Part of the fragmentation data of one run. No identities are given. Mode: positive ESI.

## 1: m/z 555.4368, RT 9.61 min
strong (>30%): 555.4341
medium (5-30%): 125.0703 125.1312 160.0731 223.0601 237.2198 265.2753 312.2547 330.2629 331.2658 537.3618 552.5103 553.2606 553.3394 553.8473
weak (<5%): 285.0256 435.9857 552.2685

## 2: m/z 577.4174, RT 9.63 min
strong (>30%): 575.4147 577.4180
medium (5-30%): 109.0214 470.3269 490.7048 506.7200 511.3656 574.3604
weak (<5%): 184.8869 235.1600 283.2801 296.2708 306.2715 393.2109 410.9388 417.2512 437.1861 515.4143

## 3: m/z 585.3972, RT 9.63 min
strong (>30%): 157.1225 167.1036 206.1367 213.0120 265.2534 283.2672 433.8747 462.1511 524.5003 535.1473 559.8809 582.8633 583.2798 583.3930 583.4353 585.4005
medium (5-30%): 101.0660 566.5316

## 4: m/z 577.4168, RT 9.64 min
strong (>30%): 575.3738 575.4096 577.4169
medium (5-30%): 131.0843 147.0378 161.0773 166.1137 194.0967 267.1723 470.3248 500.8079 528.6313 532.2798 574.3706 574.8766 575.2833 575.4773 575.6193

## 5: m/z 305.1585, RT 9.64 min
strong (>30%): 305.1573
medium (5-30%): 90.9730 92.0601 130.0650 147.0778 168.0375 169.0328 212.2380 213.2298

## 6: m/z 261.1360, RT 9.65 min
strong (>30%): 147.1183 149.9998 182.8057 203.1080 220.1428 245.1505

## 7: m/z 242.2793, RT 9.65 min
strong (>30%): 242.2818
medium (5-30%): 85.1008 185.0652
weak (<5%): 86.1056 134.0723 148.0918 183.0741 224.1951

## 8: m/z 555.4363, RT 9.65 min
strong (>30%): 555.4315
medium (5-30%): 355.0643 485.3588 553.3441
weak (<5%): 81.0327 87.0444 124.0884 219.0534 221.0704 221.0978 227.0080 312.2484 362.2684 455.3188 509.9313 512.3503 552.3008 553.3006

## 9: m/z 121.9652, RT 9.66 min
strong (>30%): 121.9657
medium (5-30%): 121.0726 121.0992 122.0810 122.0987

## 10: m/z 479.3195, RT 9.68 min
strong (>30%): 479.3259
medium (5-30%): 98.9798 148.0486 167.0743 292.2271 311.1376 312.0023 432.3419 435.3470
weak (<5%): 112.0670 203.1174 264.0444 308.0795 339.7784 362.2640 431.3496 449.7690 477.3682

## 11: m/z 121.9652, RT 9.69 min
strong (>30%): 121.9678
medium (5-30%): 83.0605

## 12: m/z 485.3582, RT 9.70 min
strong (>30%): 485.3556
medium (5-30%): 119.0035 133.0868 147.0149 167.1449 228.1739 247.1129 255.1842 265.2515 268.1397 285.2640 320.9433 352.7965 425.3378 425.3836 469.2993 483.3747
weak (<5%): 438.3541

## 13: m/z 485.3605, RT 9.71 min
strong (>30%): 485.3590
medium (5-30%): 119.0089 318.8616 482.2824
weak (<5%): 86.1084 87.0448 148.0507 198.9962 231.1068 251.0107 316.8518 325.1436 345.2422 382.1900 414.3227 425.2990 449.1132 483.3162

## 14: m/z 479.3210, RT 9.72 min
strong (>30%): 98.9845 479.3248
medium (5-30%): 124.9389 140.9785 148.0119 171.0381 436.3575 441.0114
weak (<5%): 158.9607 228.2022 256.2582 267.1609 293.0795 316.9201 328.9445 476.2892 477.3076

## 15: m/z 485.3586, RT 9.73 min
strong (>30%): 485.3604
medium (5-30%): 443.2613 483.3676
weak (<5%): 90.9758 119.0073 133.0249 148.9365 169.0375 190.0227 213.9714 238.1139 275.1060 283.1699 319.0047 337.1212 439.2775 482.4009 483.2626

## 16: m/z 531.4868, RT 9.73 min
strong (>30%): 531.4900
medium (5-30%): 226.9551 250.1934 277.1114 316.3198 381.9378 409.2025 434.3344 471.4500 485.3297 487.8150 528.5258 529.3280 529.3748
weak (<5%): 123.0352 263.2325

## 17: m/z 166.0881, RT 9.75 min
strong (>30%): 124.0868
medium (5-30%): 81.0359 83.0593 85.0402 123.0815 125.0732 148.0897 149.0882
weak (<5%): 84.0425 120.0777 137.0906

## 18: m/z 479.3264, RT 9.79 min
strong (>30%): 479.3276
medium (5-30%): 98.9824 124.9403 242.2802 396.2356 476.2952 477.2578
weak (<5%): 95.0836 142.8980 166.9206 283.1769 283.2623 285.1175 301.1117 311.1408 419.2303 441.7858 477.3894

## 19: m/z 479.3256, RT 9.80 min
strong (>30%): 479.3241
medium (5-30%): 98.9837 337.1162 435.3674 436.3647 437.8262
weak (<5%): 124.9385 216.9271 244.0914 267.1742 308.1058 309.0769 359.2281 377.0030 432.3474 436.9759 477.2386

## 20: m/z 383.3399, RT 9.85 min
strong (>30%): 383.3453
medium (5-30%): 87.0434 122.0295 133.0814 145.0872 154.9785 158.9664 186.1155 187.1190 199.1216 299.1477 314.2198 315.1774 368.3104 378.2223 381.1338 381.2234

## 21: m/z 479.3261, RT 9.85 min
strong (>30%): 479.3237
medium (5-30%): 98.9815 227.2088 311.1404
weak (<5%): 83.0480 87.9777 137.1348 142.9533 147.0191 226.9573 283.2528 312.1352 330.1560 361.1595 364.1778 397.9543 435.3550 476.3174

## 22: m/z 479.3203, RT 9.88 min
strong (>30%): 479.3214
medium (5-30%): 98.9840 311.1365 342.7992
weak (<5%): 80.9469 124.9392 198.9685 203.1447 228.2106 259.1346 267.1659 413.2376 432.9707 435.3825 459.2795 476.3130 477.3173 477.4007

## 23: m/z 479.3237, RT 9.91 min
strong (>30%): 479.3226
medium (5-30%): 98.9833
weak (<5%): 82.9436 116.9948 124.9364 145.1003 173.9879 216.7510 302.8242 310.9947 311.1231 315.1816 421.1845 434.0141 435.2320 435.3704 457.1328 476.3565

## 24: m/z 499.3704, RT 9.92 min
strong (>30%): 133.0249 499.3691
medium (5-30%): 87.0418 90.9801 123.0466 147.0368 158.9640 162.9991 233.0306 294.9444 370.9519 399.2283 407.9277 456.1129 457.2523 457.3456 458.2827 458.3371

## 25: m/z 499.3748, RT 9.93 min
strong (>30%): 499.3728
medium (5-30%): 133.0227 226.9535 496.8330
weak (<5%): 87.0434 196.1225 239.0352 261.8700 282.8907 284.8304 305.9417 362.9271 437.3684 442.3674 444.9887 450.8381 457.3572 496.2951

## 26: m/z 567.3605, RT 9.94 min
strong (>30%): 499.3777
medium (5-30%): 87.0432 133.0244 264.2704 281.2937 284.2956 299.3096 309.3239 310.3121 312.3047 497.8866 500.3819 501.3925 502.4137 511.0080 553.4190 564.3710 565.3208

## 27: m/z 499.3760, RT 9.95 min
strong (>30%): 499.3747
medium (5-30%): 133.0241 457.3371
weak (<5%): 87.0429 119.0067 123.1192 134.0274 158.9708 172.0166 181.2013 207.0231 289.1633 330.9354 341.0046 380.2310 431.3730 441.3762 496.3877

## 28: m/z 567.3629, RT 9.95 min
strong (>30%): 499.3737 500.3807
medium (5-30%): 87.9778 118.0879 133.0233 141.0566 200.1022 215.1673 282.2784 283.2847 300.3089 309.3202 479.2885 480.2519 501.3833 550.8852 565.3359 565.5687

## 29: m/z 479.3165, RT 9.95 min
strong (>30%): 98.9850 142.9455 151.0128 161.1356 176.0715 179.0919 260.1561 267.1721 270.7603 295.1845 310.9976 311.1275 361.6514 397.9814 400.1982 409.1233 435.3555 459.2732

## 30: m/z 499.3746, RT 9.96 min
strong (>30%): 499.3738
medium (5-30%): 87.0443 133.0238 226.9505 411.3241 457.3397 497.2530 497.3720
weak (<5%): 90.9761 119.0043 134.0244 175.1319 257.2475 303.1962 319.1956 362.9352 473.2206 481.2941

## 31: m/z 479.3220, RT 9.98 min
strong (>30%): 479.3248
medium (5-30%): 124.9382 311.1379
weak (<5%): 98.9855 106.9493 107.9609 137.0058 166.0968 210.1284 227.2032 228.1835 236.0452 242.2786 312.1393 397.2482 409.1819 431.2309 435.3698

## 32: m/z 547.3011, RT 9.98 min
strong (>30%): 479.3210 480.3235
medium (5-30%): 82.9441 87.0443 90.9755 147.0799 226.9595 264.2699 283.1655 311.1291 374.2637 386.0294 411.2166 544.3908 544.8890 545.2640 545.3668 545.5140

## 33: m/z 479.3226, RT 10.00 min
strong (>30%): 479.3250
medium (5-30%): 98.9820 311.1397
weak (<5%): 91.9752 124.9317 137.0092 174.1273 199.1771 242.8545 247.9142 251.0466 267.1675 311.9590 312.1415 316.9629 332.8100 373.2377 410.9988

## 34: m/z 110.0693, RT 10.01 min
strong (>30%): 110.0701
medium (5-30%): 108.5160

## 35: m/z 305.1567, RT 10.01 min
strong (>30%): 305.1538
medium (5-30%): 87.9785 91.0533 109.0998 121.0995 147.0115 152.0001 152.0801 168.0373 170.0314 174.9353 190.0215 303.1467 303.3237
weak (<5%): 212.2392 238.9658 258.0030

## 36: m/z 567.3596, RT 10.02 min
strong (>30%): 499.3720 565.5665 567.3636
medium (5-30%): 111.0020 268.8795 281.2964 282.2778 293.0568 309.3296 310.3152 362.9271 479.3243 499.3183 500.3510 500.3871 546.5172 564.3863 565.4359

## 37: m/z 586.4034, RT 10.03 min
strong (>30%): 99.0787 104.9932 159.8883 205.0024 216.1752 240.1136 310.7128 383.2956 434.8373 439.3444 475.9931 480.9713 515.3148 548.9260 558.9095 583.4562 583.8697 584.4527

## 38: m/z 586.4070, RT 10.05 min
strong (>30%): 586.3983
medium (5-30%): 155.1362 168.0352 184.8894 206.1427 226.9470 280.2990 283.2637 356.1505 386.1704 515.3757 549.5745 583.2593 583.3386 583.8929 584.3564 584.4026 584.5655

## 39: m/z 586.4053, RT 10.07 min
strong (>30%): 168.0357 559.8876 583.8801 586.4020
medium (5-30%): 101.0714 217.1955 242.2867 283.2670 300.0135 392.9712 419.2123 420.8924 547.5251 572.6547 574.4091 575.5753 583.3920 584.4752

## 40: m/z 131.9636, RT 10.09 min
strong (>30%): 121.9660
medium (5-30%): 86.0960 131.9608

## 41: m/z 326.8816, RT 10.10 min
strong (>30%): 90.9755
medium (5-30%): 104.0053 133.0870 158.9259 158.9591 159.9667 190.9042 192.8936 204.0651 204.1512 227.1172 258.0035 260.9930 267.1281 284.9544 308.2646 325.2056
weak (<5%): 283.1713

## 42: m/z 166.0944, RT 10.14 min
strong (>30%): 124.0868 166.0982
medium (5-30%): 83.0588 148.0886
weak (<5%): 123.0786 125.0712 125.0829 126.0981 126.1275 138.0997 149.0902

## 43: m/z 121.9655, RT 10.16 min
strong (>30%): 121.9652
weak (<5%): 82.0649

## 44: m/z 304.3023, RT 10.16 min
strong (>30%): 304.2981
medium (5-30%): 82.0254 91.0543 104.0068 113.0574 151.0166 162.0358 168.0334 169.0392 170.0287 190.0212 200.0901 212.2366 222.9775 264.0993 277.1698 302.1908 302.3030

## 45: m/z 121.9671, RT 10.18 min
strong (>30%): 121.9655
weak (<5%): 82.0645 90.9359 100.9432

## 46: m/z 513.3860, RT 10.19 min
strong (>30%): 513.3887
medium (5-30%): 87.9835 132.0950 147.0379 151.0281 186.9555 311.1985 315.1445 336.2612 344.9858 425.3175 443.0136 470.1785 473.4004 495.2211 498.8354 510.3158 511.3603

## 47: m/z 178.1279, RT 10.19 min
strong (>30%): 119.0509 136.0841 138.0838

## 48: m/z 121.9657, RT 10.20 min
strong (>30%): 121.9651
weak (<5%): 103.9543

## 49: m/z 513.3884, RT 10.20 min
strong (>30%): 147.0392 513.3898
medium (5-30%): 106.9482 155.9646 158.9623 181.9482 211.0047 219.1314 229.2162 242.9331 256.2664 322.2758 381.3348 442.9745 452.2308 455.2000 490.9686 511.2675

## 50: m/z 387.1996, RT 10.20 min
strong (>30%): 385.2611 387.1973
medium (5-30%): 91.9794 134.0852 182.0860 190.0162 196.0237 198.0814 216.9242 217.9296 218.9352 219.1008 283.1345 283.1617 299.1588 319.0055 368.2766 385.2915

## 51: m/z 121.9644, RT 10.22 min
strong (>30%): 121.9661
weak (<5%): 100.9513 105.0732

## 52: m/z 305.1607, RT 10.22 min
strong (>30%): 305.1563
medium (5-30%): 80.9447 91.0520 104.0077 151.0101 168.0314 190.0212 212.2360 232.9781 303.1195 303.1358
weak (<5%): 113.0602 158.9623 178.0042 289.1251

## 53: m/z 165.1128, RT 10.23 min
strong (>30%): 124.0872 165.1113
medium (5-30%): 83.0631 122.0628 123.0850 123.8988 125.0729 135.1051 148.0790 149.0808
weak (<5%): 107.0593 137.0729

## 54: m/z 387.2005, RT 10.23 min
strong (>30%): 385.2551 387.1954
medium (5-30%): 87.9757 97.0617 198.0918 198.9953 250.9713 316.9548 340.7700 342.2029 371.2277 385.2889
weak (<5%): 80.9434 127.1224 243.1201 294.1410 341.2036 344.1816

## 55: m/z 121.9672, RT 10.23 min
strong (>30%): 121.9653
medium (5-30%): 121.0767 122.0731 122.0937
weak (<5%): 122.0558

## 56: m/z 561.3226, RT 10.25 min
strong (>30%): 559.3828 559.5210 561.3203
medium (5-30%): 87.0419 131.1075 233.0340 235.2204 282.2823 375.4361 379.2639 396.9890 411.2691 415.2166 437.2053 457.2818 496.3201 515.3183 559.4286

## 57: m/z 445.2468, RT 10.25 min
strong (>30%): 158.9655 443.3094
medium (5-30%): 131.0798 140.0673 147.0128 174.0488 184.8855 203.0918 251.0122 275.8709 286.9656 308.9621 379.2032 399.2025 399.2385 407.0234 443.2370 443.3985

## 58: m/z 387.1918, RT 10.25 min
strong (>30%): 341.1969 385.2580 385.2874
medium (5-30%): 207.0491 215.9230 216.9181 218.9220 233.0291 261.1060 278.2233 284.1541 343.1909 368.3815 383.3036 384.2972

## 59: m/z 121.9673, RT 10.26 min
strong (>30%): 121.9661
weak (<5%): 80.9373 96.0791

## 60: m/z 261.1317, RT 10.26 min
strong (>30%): 261.1330
medium (5-30%): 90.9610 149.0188 175.1980 176.9726 202.9923
weak (<5%): 128.0591

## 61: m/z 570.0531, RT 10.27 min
strong (>30%): 570.0583
medium (5-30%): 226.9584 266.2766 298.9702 311.3030 327.1628 336.4185 362.9089 374.9292 437.1880 486.3273 509.2636 513.3950 516.1780 522.9956 567.2711 568.3718 568.5503

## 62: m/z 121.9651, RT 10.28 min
strong (>30%): 121.9657
weak (<5%): 98.9482

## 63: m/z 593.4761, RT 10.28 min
strong (>30%): 113.0947 133.0832 140.0668 147.0915 178.0105 214.9076 214.9527 215.0078 227.2020 231.9236 264.2783 294.9290 327.3451 423.9901 450.8678 458.3901 590.3785 591.3834

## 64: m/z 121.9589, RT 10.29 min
strong (>30%): 98.9493 99.9320 103.9507

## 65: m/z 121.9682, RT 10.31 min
strong (>30%): 121.9656
medium (5-30%): 122.0581 122.0961
weak (<5%): 122.0143

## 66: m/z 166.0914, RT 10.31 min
strong (>30%): 124.0866
medium (5-30%): 83.0603 85.0494 125.0865 149.0816
weak (<5%): 82.0663 84.0428 84.0637 121.0498 122.0786 148.0951

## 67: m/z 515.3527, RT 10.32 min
strong (>30%): 515.3566
medium (5-30%): 102.0523 512.4563 512.5085 513.3447 513.3935
weak (<5%): 101.0671 156.9874 166.0942 203.8633 270.9713 311.0403 312.0064 344.9781 351.0898 360.9790 383.1538 440.3607

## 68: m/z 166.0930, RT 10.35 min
strong (>30%): 124.0867
medium (5-30%): 84.0421 125.0835
weak (<5%): 81.0433 83.0606 85.0507 123.0924 124.1109 125.0663 126.0663 134.0556 139.0847 147.0856 149.0884 153.8345 155.8803

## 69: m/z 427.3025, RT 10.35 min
strong (>30%): 427.3032
medium (5-30%): 90.9772 162.0421 183.1194 184.8955 214.0155 230.9838 345.9290 371.1500 425.2546 425.2892
weak (<5%): 147.0320 190.9002 234.1109 274.9035 312.1301 319.3087

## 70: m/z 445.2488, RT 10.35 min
strong (>30%): 443.2993 443.3354
medium (5-30%): 82.9451 138.9726 151.0957 158.9728 172.9804 229.1365 267.0533 272.9803 276.9527 311.0919 319.0028 336.3318 401.0190 443.1541 443.2156 443.4027

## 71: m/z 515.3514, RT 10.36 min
strong (>30%): 515.3553
medium (5-30%): 146.9992 178.1245 226.9537 233.0195 239.9519 249.1548 265.0676 276.0285 308.9496 331.1897 400.1150 412.2961 455.3228 469.3029 475.0434 512.3934 513.5152

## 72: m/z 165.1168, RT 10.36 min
strong (>30%): 124.0875 165.1129
medium (5-30%): 80.0481 81.0411 123.0547 137.0730 147.0922 148.0865
weak (<5%): 121.0726 125.9579

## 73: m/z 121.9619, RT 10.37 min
strong (>30%): 121.9653
weak (<5%): 80.9354

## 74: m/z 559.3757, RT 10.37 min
strong (>30%): 559.3796
medium (5-30%): 87.0440 124.0842 182.8867 190.9671 199.9903 236.0181 243.1752 259.9198 295.0805 354.8905 433.9105 443.2798 479.3432 491.2242 515.3289 556.3748 557.4033

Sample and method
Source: Homo sapiens
Acquired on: maXis impact HD
Preparation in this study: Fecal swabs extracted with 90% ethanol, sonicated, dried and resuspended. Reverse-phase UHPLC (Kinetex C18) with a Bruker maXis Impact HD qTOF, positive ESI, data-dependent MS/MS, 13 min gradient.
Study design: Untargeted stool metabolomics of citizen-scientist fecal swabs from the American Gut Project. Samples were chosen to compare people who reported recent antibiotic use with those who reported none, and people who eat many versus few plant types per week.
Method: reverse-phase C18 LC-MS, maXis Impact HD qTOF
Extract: 90% ethanol-water
Material: stool (fecal swab)
Study: American Gut Phase 1 - Metabolomics
